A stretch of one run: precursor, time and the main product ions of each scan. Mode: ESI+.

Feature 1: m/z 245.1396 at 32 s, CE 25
        MZ         RA
---------------------
  189.1130        100
  245.1383         94
  125.0966         74
   97.1018         43
  227.1292         20
  171.1025         15
  147.1180         14
  107.0865         14
  111.0813         13
   83.0865         13

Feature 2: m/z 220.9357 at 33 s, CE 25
        MZ         RA
---------------------
   90.9776        100

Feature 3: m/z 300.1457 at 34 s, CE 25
        MZ         RA
---------------------
  300.1457        100
  234.9634          3
  265.1813          3
  265.2173          3
  283.1195          3
   89.0605          3
  216.9506          3
   95.0868          2
  111.1172          2
  174.1370          2

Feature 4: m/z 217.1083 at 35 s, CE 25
        MZ         RA
---------------------
  217.1061        100
  173.0819         29
  155.0711         29
  143.0712         20
   80.9486         18
  111.0452         17
  129.0552          9
  161.0814          7
  199.0962          5
  133.1022          5

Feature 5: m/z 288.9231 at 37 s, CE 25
        MZ         RA
---------------------
   90.9775        100
  220.9353         53

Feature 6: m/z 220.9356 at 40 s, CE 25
        MZ         RA
---------------------
   90.9775        100

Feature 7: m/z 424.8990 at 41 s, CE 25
        MZ         RA
---------------------
  220.9355        100
   90.9775         71
  288.9222         71
  356.8513         19
  239.1494         16
  374.8585         14
  133.0864         13
   89.0608         10
  285.2713         10
  192.1312         10

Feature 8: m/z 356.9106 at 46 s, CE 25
        MZ         RA
---------------------
  220.9356        100
   90.9775         49
  288.9234         33
  311.2948         19
  220.9129          9
   90.0918          9
   82.9732          5
  184.9105          5
  135.1169          5
  329.2211          5

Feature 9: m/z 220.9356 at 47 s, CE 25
        MZ         RA
---------------------
   90.9775        100

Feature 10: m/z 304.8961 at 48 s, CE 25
        MZ         RA
---------------------
   90.9775        100
  168.0227          8
  114.9731          7
  110.9185          7

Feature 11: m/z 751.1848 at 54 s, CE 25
        MZ         RA
---------------------
  585.1360        100
  423.0811          7

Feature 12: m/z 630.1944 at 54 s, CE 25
        MZ         RA
---------------------
  126.0226        100
  145.0502         20
   85.0294         11
  163.0609          8
  127.0395          6

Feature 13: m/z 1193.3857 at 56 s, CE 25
        MZ         RA
---------------------
  689.2134        100
  527.1605          8

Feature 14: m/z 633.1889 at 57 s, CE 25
        MZ         RA
---------------------
  291.0708        100
  159.0284         67
  365.1064         29

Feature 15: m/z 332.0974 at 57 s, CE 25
        MZ         RA
---------------------
  159.0283        100
  291.0708         53

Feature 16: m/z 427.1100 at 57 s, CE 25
        MZ         RA
---------------------
  159.0284        100
  291.0709         70

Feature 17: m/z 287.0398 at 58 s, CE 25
        MZ         RA
---------------------
  270.0131        100
  287.0382         26
  212.0075         24
  237.9866         18
  252.2046         15
  227.1056         14
  270.2149          8
  227.0078          7
  140.0685          7
  218.9894          7

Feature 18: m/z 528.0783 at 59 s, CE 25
        MZ         RA
---------------------
  185.9605        100
  201.9348          5
  348.0992          5
  366.1126          4

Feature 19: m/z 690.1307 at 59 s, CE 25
        MZ         RA
---------------------
  185.9605        100
  527.1608         13
  543.1337          4

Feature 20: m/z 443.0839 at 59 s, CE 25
        MZ         RA
---------------------
  296.0672        100
  280.0925         72
  104.1080         52
  236.9927         26
  221.0199         25
  307.0454         12
  229.2601         10
  296.0320          9
  164.0443          5
  418.2065          5

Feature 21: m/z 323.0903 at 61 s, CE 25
        MZ         RA
---------------------
  323.0919        100
  305.2499         10
  109.1021          9
  220.1777          9
  229.2760          7
  259.1718          7
   95.0861          7
   81.0709          7
  143.0840          7
   93.0706          6

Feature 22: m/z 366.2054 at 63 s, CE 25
        MZ         RA
---------------------
  366.2025        100
  185.9607         19
  218.9901         14
  194.1164          8
  236.7840          6
  325.3899          6
  132.0351          5
  144.8694          5
  142.9751          5

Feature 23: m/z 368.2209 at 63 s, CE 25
        MZ         RA
---------------------
  265.1710        100
  227.9720         51
  101.0605         45
  173.2095         28
  181.7766         27

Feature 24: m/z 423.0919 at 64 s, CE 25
        MZ         RA
---------------------
  423.0920        100
  201.9343         75
  365.1059         59
  363.3013         19
  348.9839         17
   83.9233         15

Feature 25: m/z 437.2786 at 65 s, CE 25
        MZ         RA
---------------------
  210.0902        100
  266.1522         84
  437.2848         56
  229.8165          7
  127.8305          6
  141.8992          6
  197.1930          6

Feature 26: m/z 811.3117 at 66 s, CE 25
        MZ         RA
---------------------
  425.1372        100

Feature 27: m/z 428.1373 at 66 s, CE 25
        MZ         RA
---------------------
  428.1401        100
  107.0391          1
  107.0311          1
  208.0137          1
  201.9345          1
  122.9248          1
  184.0724          1
  291.9748          1
  131.1069          1
  180.7821          1

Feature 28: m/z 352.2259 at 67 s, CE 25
        MZ         RA
---------------------
  249.1943        100
  227.7480         68
  119.1604         25

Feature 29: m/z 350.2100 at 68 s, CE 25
        MZ         RA
---------------------
  350.2080        100
  171.1206         14
  230.0514          8
  202.9035          5
  160.0134          5
  311.1081          4

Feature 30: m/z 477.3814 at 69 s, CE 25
        MZ         RA
---------------------
  102.1285        100

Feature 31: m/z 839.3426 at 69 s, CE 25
        MZ         RA
---------------------
  453.1686        100
  425.1373         31

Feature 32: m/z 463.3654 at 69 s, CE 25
        MZ         RA
---------------------
   88.1129        100

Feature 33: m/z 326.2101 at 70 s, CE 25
        MZ         RA
---------------------
  326.2097        100
  266.1516         74
  291.1951         58
  230.0975         51
   95.0863         45
   89.0604         40
   81.0708         34
  239.0268         34
   91.0543         30
   86.0908         26

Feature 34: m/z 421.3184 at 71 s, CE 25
        MZ         RA
---------------------
  376.2603        100

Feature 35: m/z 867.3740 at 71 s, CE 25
        MZ         RA
---------------------
  453.1685        100

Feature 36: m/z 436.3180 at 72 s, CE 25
        MZ         RA
---------------------
  376.2592        100
  110.9217         12
  161.9544         11
  155.1925         10

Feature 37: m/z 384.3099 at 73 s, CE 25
        MZ         RA
---------------------
  384.3074        100
   96.0734          1
   96.0809          1
  185.9597          1
  227.8947          1

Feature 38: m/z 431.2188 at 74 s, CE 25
        MZ         RA
---------------------
  105.0710        100
  137.0464         39
  121.0650         32
  133.0653         31
  423.9560         17
  106.0744         15
   77.9234         14
  168.0352         14
  203.0044         14
  195.8213         13

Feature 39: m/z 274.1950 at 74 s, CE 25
        MZ         RA
---------------------
  256.2645        100
  106.0873         58
   88.0768         41

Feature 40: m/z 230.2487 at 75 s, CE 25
        MZ         RA
---------------------
  230.2485        100
  212.2379          2

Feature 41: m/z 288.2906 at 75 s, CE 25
        MZ         RA
---------------------
  288.2903        100
  106.0869          7
   88.0764          2

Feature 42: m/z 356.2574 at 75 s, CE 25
        MZ         RA
---------------------
  356.2563        100
  311.2929          5
  228.9878          3
   89.0605          3
  228.9654          3
   95.0862          2
  203.9318          2
  124.1206          2

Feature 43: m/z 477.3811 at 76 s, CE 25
        MZ         RA
---------------------
  102.1285        100

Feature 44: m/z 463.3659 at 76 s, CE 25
        MZ         RA
---------------------
   88.1129        100
  119.0863          4

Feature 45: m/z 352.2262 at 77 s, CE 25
        MZ         RA
---------------------
  352.2235        100
  248.7264          6
  144.8830          6
  310.0818          6
  252.1456          6
  102.8946          5

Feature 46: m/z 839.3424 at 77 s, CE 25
        MZ         RA
---------------------
  453.1690        100
  425.1381         32
  453.2406          6

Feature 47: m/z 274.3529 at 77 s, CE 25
        MZ         RA
---------------------
  256.2643        100
  106.0872         57
   88.0767         38

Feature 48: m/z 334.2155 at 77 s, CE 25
        MZ         RA
---------------------
  334.2163        100
  242.2499         24
  286.2762         11
  135.9783         11
  110.9214         11
  142.9048         11
  138.1141         10
  142.0748         10
  144.8748         10
  105.9172          9

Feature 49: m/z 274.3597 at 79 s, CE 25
        MZ         RA
---------------------
  256.2637        100
  106.0870         61
   88.0765         52

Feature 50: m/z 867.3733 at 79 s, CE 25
        MZ         RA
---------------------
  453.1685        100

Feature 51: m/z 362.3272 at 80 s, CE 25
        MZ         RA
---------------------
  362.3272        100
  300.2903         14
  256.2641          5
  228.1713          1

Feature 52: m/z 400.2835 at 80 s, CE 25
        MZ         RA
---------------------
  400.2831        100
  201.9343          4
  119.0863          2
  230.0652          2
  100.0679          1
  122.9248          1
  185.9601          1

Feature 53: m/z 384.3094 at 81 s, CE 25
        MZ         RA
---------------------
  384.3057        100
   96.0731          1
   96.0806          1
  185.9590          1
   81.0701          1

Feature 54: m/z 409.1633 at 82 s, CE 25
        MZ         RA
---------------------
  409.1628        100
  230.1557          1
  289.1039          1
  144.8835          1
  201.1366          1

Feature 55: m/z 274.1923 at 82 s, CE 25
        MZ         RA
---------------------
  256.2637        100
  106.0869         59
   88.0768         51

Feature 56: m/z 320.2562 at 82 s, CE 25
        MZ         RA
---------------------
  320.2571        100
  258.2707          9
  257.2674          3
  256.2648          2
   80.0618          1
  302.2975          1
   80.0746          1
  262.7604          1
   80.0792          1
   80.0664          1

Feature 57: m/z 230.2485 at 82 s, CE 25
        MZ         RA
---------------------
  230.2484        100
  212.2379          2

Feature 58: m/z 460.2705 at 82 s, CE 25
        MZ         RA
---------------------
  119.0862        100
  135.0810         24
  415.2127          9
  281.1394          5

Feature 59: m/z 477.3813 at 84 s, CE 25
        MZ         RA
---------------------
  102.1286        100

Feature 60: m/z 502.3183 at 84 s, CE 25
        MZ         RA
---------------------
   88.1129        100
  467.3797         12
  313.2734         11
  229.1437          7
  226.8730          4

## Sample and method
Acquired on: Thermo Q Exactive Plus Orbitrap
Run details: run type: pooled QC; method: positive mode, reversed phase C18; material: Liver; chromatography: Reversed phase; ACQUITY UPLC CSH C18 (100 x 2.1mm,1.7um)
Title: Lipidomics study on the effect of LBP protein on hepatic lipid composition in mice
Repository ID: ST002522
